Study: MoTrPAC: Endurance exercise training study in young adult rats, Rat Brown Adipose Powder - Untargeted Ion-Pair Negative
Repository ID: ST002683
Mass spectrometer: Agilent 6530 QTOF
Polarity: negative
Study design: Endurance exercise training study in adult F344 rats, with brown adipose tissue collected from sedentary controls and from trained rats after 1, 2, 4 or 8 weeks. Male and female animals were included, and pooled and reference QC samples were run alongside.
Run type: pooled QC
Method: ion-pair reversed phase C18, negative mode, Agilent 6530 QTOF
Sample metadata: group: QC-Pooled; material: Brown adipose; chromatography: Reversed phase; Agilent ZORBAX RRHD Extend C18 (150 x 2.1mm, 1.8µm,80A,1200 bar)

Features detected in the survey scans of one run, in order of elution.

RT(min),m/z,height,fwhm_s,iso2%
9.24,311.977,7.4e3,7,-
9.24,949.158,7.1e3,4,-
9.24,403.054,6.3e3,5,-
9.24,1092.120,6.2e3,6,-
9.24,1036.162,6.1e3,5,-
9.24,1171.182,5.7e3,5,-
9.24,1181.673,4.9e3,5,-
9.24,854.128,4.8e3,5,-
9.24,523.013,4.6e3,7,-
9.24,309.954,4.5e3,6,-
9.24,923.104,4.2e3,6,19
9.24,970.636,3.8e3,5,-
9.24,768.128,3.6e3,8,-
9.24,1182.178,3.4e3,5,-
9.24,1058.147,3.2e3,4,-
9.24,181.947,3.1e3,8,-
9.24,1076.657,3.1e3,5,-
9.24,1114.108,2.9e3,7,-
9.24,903.066,2.9e3,7,-
9.24,120.981,2.7e3,6,-
9.24,519.041,2.5e3,6,-
9.24,536.070,2.2e3,7,-
9.24,308.002,2.2e3,6,-
9.24,854.628,2.0e3,4,-
9.26,557.092,5.8e3,9,-
9.26,163.937,4.2e3,9,-
9.26,718.150,2.6e3,6,-
9.26,1192.663,2.2e3,5,-
9.26,198.918,2.0e3,6,-
9.28,676.064,8.2e3,9,-
9.28,1120.118,4.2e3,7,-
9.28,295.006,3.6e3,8,-
9.28,909.083,2.9e3,8,-
9.28,692.031,2.0e3,5,-
9.29,528.025,2.6e3,10,-
9.29,668.111,2.4e3,5,-
9.29,558.088,2.3e3,9,-
9.31,396.021,8.7e3,5,-
9.31,1035.212,8.7e3,4,-
9.31,646.030,8.6e3,6,-
9.31,846.158,8.4e3,4,-
9.31,1057.193,6.1e3,4,-
9.31,189.031,3.9e3,4,-
9.31,145.042,3.5e3,4,-
9.31,1140.180,3.4e3,4,-
9.31,857.068,3.2e3,4,-
9.31,1079.175,2.1e3,5,-
9.31,1068.103,2.1e3,4,-
9.33,698.118,6.4e3,5,-
9.33,635.122,4.0e3,6,-
9.33,1048.129,3.0e3,4,42
9.33,668.013,2.8e3,5,-
9.33,456.978,2.7e3,4,-
9.33,420.023,2.5e3,5,-
9.33,902.186,2.1e3,10,-
9.33,1026.145,2.1e3,4,-
9.33,951.129,2.0e3,5,-
9.34,815.106,6.3e3,4,28
9.34,146.966,5.5e3,6,-
9.34,385.093,4.8e3,5,-
9.34,837.090,3.7e3,5,-
9.34,764.143,2.4e3,5,-
9.36,458.103,5.0e3,6,14
9.36,622.070,4.7e3,6,-
9.36,626.053,4.0e3,5,-
9.36,689.049,3.7e3,4,-
9.36,911.136,2.7e3,8,24
9.36,904.122,2.6e3,8,-
9.36,497.023,2.5e3,5,-
9.36,745.109,2.4e3,13,-
9.38,587.030,7.5e3,5,-
9.38,809.102,4.7e3,6,-
9.38,861.078,3.2e3,8,-
9.38,422.037,3.1e3,4,-
9.38,842.171,2.2e3,13,-
9.38,1042.086,2.1e3,6,-
9.39,839.094,8.2e3,7,-
9.39,1194.112,6.6e3,5,-
9.39,133.015,6.2e3,7,-
9.39,289.018,4.9e3,5,-
9.39,706.000,3.6e3,7,-
9.39,767.145,2.9e3,7,-
9.39,423.039,2.7e3,5,-
9.41,798.013,2.7e3,7,-
9.41,704.043,2.4e3,8,-
9.41,785.102,2.3e3,6,-
9.41,710.058,2.1e3,7,-
9.43,678.097,9.5e3,6,-
9.43,713.035,9.2e3,8,-
9.43,691.052,7.3e3,7,-
9.43,707.016,4.2e3,7,-
9.43,700.115,2.2e3,7,-
9.44,744.107,6.6e3,11,-
9.44,769.142,4.2e3,6,43
9.44,853.090,3.8e3,4,-
9.44,720.116,3.6e3,14,28
9.44,748.121,2.3e3,8,-
9.44,664.103,2.2e3,7,-
9.44,866.089,2.1e3,4,-
9.46,706.091,1.0e4,6,14
9.46,1015.096,8.1e3,4,23
9.46,752.075,5.7e3,7,-
9.46,728.073,5.7e3,7,-
9.46,224.024,4.3e3,6,-
9.46,316.035,4.1e3,7,-
9.46,692.077,3.5e3,5,-
9.46,843.107,3.3e3,10,-
9.46,421.023,3.3e3,8,-
9.46,1037.079,3.2e3,6,22
9.46,1093.134,3.0e3,5,34
9.46,535.038,2.9e3,7,-
9.46,453.075,2.6e3,5,-
9.48,408.016,8.2e3,6,-
9.48,782.143,7.2e3,8,10
9.48,503.058,4.9e3,6,-
9.48,548.086,4.8e3,6,24
9.48,174.041,4.2e3,6,-
9.48,773.074,3.2e3,5,43
9.48,795.059,2.4e3,7,-
9.48,454.079,2.1e3,6,-
9.49,259.016,3.6e3,5,-
9.51,736.100,3.8e3,6,-
9.51,698.122,3.7e3,6,-
9.51,393.039,2.3e3,6,-
9.53,370.038,4.6e3,6,-
9.53,254.991,3.1e3,6,-
9.53,510.992,2.7e3,5,-
9.53,645.096,2.1e3,6,-
9.54,668.113,9.7e3,6,11
9.54,324.051,3.0e3,6,-
9.54,686.123,2.2e3,8,-
9.56,146.966,9.1e3,15,-
9.56,504.998,3.6e3,5,-
9.56,957.164,3.3e3,6,30
9.56,541.058,2.9e3,14,-
9.56,673.053,2.8e3,7,-
9.58,467.091,9.4e3,6,-
9.58,468.095,8.4e3,6,13
9.58,746.087,8.0e3,6,11
9.58,600.086,6.9e3,7,-
9.58,275.001,2.6e3,4,-
9.58,489.036,2.2e3,4,-
9.59,728.134,7.0e3,7,-
9.59,283.025,2.0e3,5,-
9.61,666.142,7.4e3,6,-
9.61,402.011,5.4e3,5,-
9.61,632.101,3.4e3,7,-
9.61,766.060,2.6e3,6,-
9.61,405.151,2.3e3,5,-
9.63,396.054,9.8e3,6,12
9.63,453.004,8.8e3,6,-
9.63,536.211,3.1e3,5,-
9.63,749.188,2.1e3,6,-
9.64,324.978,6.2e3,6,-
9.64,432.148,4.7e3,6,-
9.64,897.162,3.3e3,11,27
9.64,574.059,3.2e3,12,-
9.64,870.128,2.9e3,5,-
9.64,692.036,2.6e3,5,-
9.64,606.998,2.4e3,4,-
9.64,306.076,2.1e3,5,-
9.64,892.107,2.1e3,5,-
9.64,933.042,2.1e3,4,-
9.64,409.957,2.1e3,4,-
9.66,643.042,8.0e3,6,-
9.66,862.067,5.9e3,4,-
9.66,889.078,5.6e3,4,-
9.66,580.045,5.5e3,7,-
9.66,884.051,4.1e3,5,-
9.66,911.061,4.1e3,4,-
9.66,1144.144,4.0e3,4,-
9.66,814.186,3.0e3,5,-
9.66,1117.135,2.7e3,5,-
9.66,1166.125,2.6e3,4,-
9.66,418.035,2.1e3,6,-
9.66,670.053,2.1e3,6,-
9.66,1171.154,2.0e3,5,-
9.68,382.099,2.8e3,4,-
9.68,815.102,2.0e3,12,-
9.69,1001.090,5.7e3,5,-
9.69,682.127,5.1e3,12,-
9.69,1028.099,4.7e3,4,15
9.69,590.091,3.5e3,8,-
9.69,687.050,3.4e3,8,-
9.69,720.105,3.2e3,7,-
9.69,1139.128,3.2e3,6,-
9.69,746.019,2.6e3,4,-
9.69,1161.111,2.4e3,5,-
9.69,1009.149,2.2e3,4,-
9.69,1050.084,2.1e3,5,-
9.71,885.043,9.9e3,5,-
9.71,526.995,6.4e3,6,-
9.71,908.123,5.1e3,5,-
9.71,322.001,4.5e3,6,-
9.71,907.025,4.4e3,4,-
9.71,464.000,4.2e3,6,-
9.71,902.106,3.6e3,6,21
9.71,1023.072,3.2e3,4,-
9.71,548.976,3.0e3,6,-
9.73,846.020,7.4e3,5,-
